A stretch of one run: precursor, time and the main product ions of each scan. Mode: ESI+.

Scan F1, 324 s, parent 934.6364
strong (>30%): 934.6370
medium (5-30%): 415.1723 471.2385 527.3013 637.3008 675.3461 693.3627 731.4127 749.4219 805.4799

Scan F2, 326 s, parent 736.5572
strong (>30%): 595.4726 678.5054
medium (5-30%): 184.0736
weak (<5%): 311.2551

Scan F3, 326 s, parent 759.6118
strong (>30%): 701.5571
medium (5-30%): 184.0730 618.5161 759.6061
weak (<5%): 600.5018 741.5306

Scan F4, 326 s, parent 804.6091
strong (>30%): 804.6077
medium (5-30%): 184.0726 786.5958
weak (<5%): 339.2927 645.4827 645.5417 663.4930 743.4531 761.4751 786.5091

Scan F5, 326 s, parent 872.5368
strong (>30%): 678.5059 872.5428
medium (5-30%): 184.0726

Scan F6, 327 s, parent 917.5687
strong (>30%): 723.5399
medium (5-30%): 540.4702 664.4684 917.5772
weak (<5%): 640.5412

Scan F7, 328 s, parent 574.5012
strong (>30%): 285.2423 313.2746 521.4526
medium (5-30%): 195.0324 211.2091 283.2276 311.2605 539.4628 539.4825 557.4702

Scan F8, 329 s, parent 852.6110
strong (>30%): 834.5954
medium (5-30%): 184.0735 575.5009
weak (<5%): 363.2923 793.5336 835.5342

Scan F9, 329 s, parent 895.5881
strong (>30%): 701.5581
medium (5-30%): 184.0735

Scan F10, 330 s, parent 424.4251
strong (>30%): 59.0626 424.4283
medium (5-30%): 149.0240 239.1496 364.2559 407.3392
weak (<5%): 406.4041

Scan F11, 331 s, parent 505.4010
strong (>30%): 59.0629 505.3979
medium (5-30%): 195.0341 446.2866
weak (<5%): 116.9670 283.0515 311.1116 466.3621 476.3002 503.8340

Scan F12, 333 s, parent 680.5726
strong (>30%): 184.0725 680.5645
medium (5-30%): 185.0761 186.0777 551.4960
weak (<5%): 100.1121 124.9980 187.0780 663.4462 678.3895

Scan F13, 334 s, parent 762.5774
strong (>30%): 704.5211
medium (5-30%): 184.0735 762.5701

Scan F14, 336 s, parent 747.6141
strong (>30%): 184.0727 689.5573
medium (5-30%): 747.6042

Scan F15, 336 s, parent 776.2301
strong (>30%): 355.0682 371.0999 776.2279
medium (5-30%): 184.0733 281.0511 341.0186 429.0891 445.1188 503.1059 741.1951

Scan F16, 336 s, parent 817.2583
strong (>30%): 817.2561
medium (5-30%): 59.0631 184.0738 339.2878 340.2929 363.2834 364.2924 782.5425 800.5547
weak (<5%): 757.4431

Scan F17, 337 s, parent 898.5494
strong (>30%): 704.5209
medium (5-30%): 184.0737 898.5475

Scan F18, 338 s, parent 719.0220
strong (>30%): 184.0733 652.4695 711.5404 719.0129
medium (5-30%): 185.0772 528.4647 528.4841 667.4225 689.5684 716.5303

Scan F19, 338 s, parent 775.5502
strong (>30%): 775.5591
medium (5-30%): 184.0743 339.2884 590.5184 717.5192
weak (<5%): 185.0768 589.5113 716.5389 717.5740 757.5805

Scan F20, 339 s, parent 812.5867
strong (>30%): 754.5370 812.5812
medium (5-30%): 184.0727 627.5266 794.5716
weak (<5%): 653.5492 727.4969

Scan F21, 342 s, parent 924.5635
strong (>30%): 730.5369
medium (5-30%): 184.0736 924.5653

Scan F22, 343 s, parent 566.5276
strong (>30%): 566.5261
medium (5-30%): 59.0638 371.0480 372.0642
weak (<5%): 195.0439 262.2494 268.2648 467.4709 490.4527 530.4825

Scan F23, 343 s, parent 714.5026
strong (>30%): 714.4981
medium (5-30%): 531.4363 573.4783 655.4263
weak (<5%): 146.9817 184.0733 509.4594 571.4576 572.4813 705.5314

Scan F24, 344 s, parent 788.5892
strong (>30%): 730.5361
medium (5-30%): 184.0735 788.5892

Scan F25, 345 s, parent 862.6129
strong (>30%): 804.5533
medium (5-30%): 184.0729 862.6035

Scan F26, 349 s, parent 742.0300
strong (>30%): 184.0729 730.5368 731.5413
medium (5-30%): 569.4543 570.4513 693.4600 694.4419
weak (<5%): 146.9813 552.5088 718.5362

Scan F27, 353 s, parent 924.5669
strong (>30%): 730.5366
medium (5-30%): 184.0735 924.5663

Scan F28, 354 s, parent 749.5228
strong (>30%): 184.0727 577.5185 691.5728
medium (5-30%): 476.3123 496.3373 497.3434 564.5059 731.5411
weak (<5%): 185.0772 747.1309

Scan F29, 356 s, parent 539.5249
strong (>30%): 539.5256
medium (5-30%): 59.0625 264.2667 265.2690 521.5023
weak (<5%): 481.4687 521.5247

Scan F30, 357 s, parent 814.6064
strong (>30%): 756.5541
medium (5-30%): 184.0732 629.5413 814.5951
weak (<5%): 628.5362

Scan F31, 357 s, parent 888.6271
strong (>30%): 830.5680
medium (5-30%): 184.0741 888.6239
weak (<5%): 628.5383

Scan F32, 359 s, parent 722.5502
strong (>30%): 722.5490
medium (5-30%): 184.0736 520.5063
weak (<5%): 502.4964 682.4461 693.0108 703.5713 704.5800 718.5331 719.5342

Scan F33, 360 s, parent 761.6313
strong (>30%): 184.0739 703.5742

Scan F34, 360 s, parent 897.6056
strong (>30%): 703.5731
medium (5-30%): 184.0734 897.5979

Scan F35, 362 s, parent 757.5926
strong (>30%): 184.0741
medium (5-30%): 185.0770 755.1266
weak (<5%): 125.0005

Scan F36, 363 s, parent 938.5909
strong (>30%): 744.5530 938.5840
medium (5-30%): 184.0738
weak (<5%): 880.5874

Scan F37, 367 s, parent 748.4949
strong (>30%): 184.0733 748.4901
medium (5-30%): 185.0777 186.0778 549.4871 607.4716 705.4543
weak (<5%): 585.4863 690.5284 728.5229

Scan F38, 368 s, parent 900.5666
strong (>30%): 706.5378
medium (5-30%): 184.0737 900.5638

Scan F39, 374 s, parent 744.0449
strong (>30%): 184.0737 732.5510 733.5538
medium (5-30%): 571.4689 695.4592 744.0452
weak (<5%): 125.0005 572.4735 696.4662

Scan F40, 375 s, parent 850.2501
strong (>30%): 355.0698 371.1018 850.2462
medium (5-30%): 281.0505 341.0157 429.0907 445.1195 503.1086 815.2097
weak (<5%): 267.0000

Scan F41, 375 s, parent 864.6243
strong (>30%): 806.5646
medium (5-30%): 184.0729 679.5624 864.6192
weak (<5%): 522.5200 540.5290

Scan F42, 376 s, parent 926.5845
strong (>30%): 732.5503
medium (5-30%): 184.0733 926.5796

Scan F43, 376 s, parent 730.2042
strong (>30%): 184.0736
medium (5-30%): 705.5875 727.5734
weak (<5%): 125.0001 185.0768 588.5059 589.5096

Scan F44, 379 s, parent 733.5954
strong (>30%): 184.0728 185.0751
medium (5-30%): 125.0002 184.8508 184.9624 731.2057
weak (<5%): 86.0977 496.3380 497.3427 550.4881

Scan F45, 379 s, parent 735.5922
strong (>30%): 184.0738 185.0769 186.0782
medium (5-30%): 187.0810 720.5544 721.5567 732.5536 733.2092 733.5572
weak (<5%): 124.9997

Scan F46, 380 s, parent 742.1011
strong (>30%): 184.0732 600.5081 601.5105 732.5537 733.5573 734.5609
medium (5-30%): 599.5030
weak (<5%): 185.0758 312.2617 340.2918

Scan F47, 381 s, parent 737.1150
strong (>30%): 184.0723 185.0769 186.0763
medium (5-30%): 187.0806 720.5634 722.5504 723.5336 732.5757 733.5559 734.5673

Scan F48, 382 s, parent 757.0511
strong (>30%): 184.0734 732.5535 754.5347
medium (5-30%): 695.4624 721.4821 733.5585 755.5376 757.0548
weak (<5%): 185.0759 571.4661

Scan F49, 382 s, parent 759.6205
strong (>30%): 184.0738 185.0761
medium (5-30%): 125.0004 184.9637 757.1409
weak (<5%): 86.0979 184.8510 523.3591 576.5066

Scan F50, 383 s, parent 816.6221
strong (>30%): 758.5709
medium (5-30%): 184.0737 631.5580 816.6192
weak (<5%): 675.5285

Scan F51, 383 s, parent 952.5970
strong (>30%): 758.5709
medium (5-30%): 184.0740 952.5981

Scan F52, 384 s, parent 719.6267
strong (>30%): 184.0737 578.5123
medium (5-30%): 185.0761 576.5054 577.5085
weak (<5%): 124.9999 186.0775

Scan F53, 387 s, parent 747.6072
strong (>30%): 184.0737
medium (5-30%): 185.0764 745.1728
weak (<5%): 124.9998

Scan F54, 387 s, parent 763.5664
strong (>30%): 184.0722 185.0755 186.0765 578.5237 622.4886 746.5679 758.5635
medium (5-30%): 720.4565 720.4840 721.4709

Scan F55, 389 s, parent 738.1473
strong (>30%): 522.5221 597.4836 695.4575
medium (5-30%): 164.0065 184.0741 186.0743 561.4946 575.4987 597.5008 601.5052

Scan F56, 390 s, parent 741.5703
strong (>30%): 600.5049
medium (5-30%): 313.2746 314.2781 599.5029

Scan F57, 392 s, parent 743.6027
strong (>30%): 602.5211
medium (5-30%): 184.0733 601.5151

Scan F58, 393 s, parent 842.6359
strong (>30%): 784.5831
medium (5-30%): 184.0733 842.6348

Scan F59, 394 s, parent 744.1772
strong (>30%): 602.5218 603.5264
medium (5-30%): 184.0732 601.5169

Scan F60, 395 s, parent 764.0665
strong (>30%): 184.0729 623.5031 746.5683
medium (5-30%): 185.0752 579.5399 602.5133 747.5736 758.5521 758.5678 759.5787

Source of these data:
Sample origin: Homo sapiens
Method: positive mode QTOF
Material: cultured liver cells
Strain: Huh-7
Project: Metabolomics Workbench ST000665 - GNPS - Nonalcoholic fatty liver disease (NAFLD) Studies
Tags: Metabolomics Workbench, ST000665, MS analysis
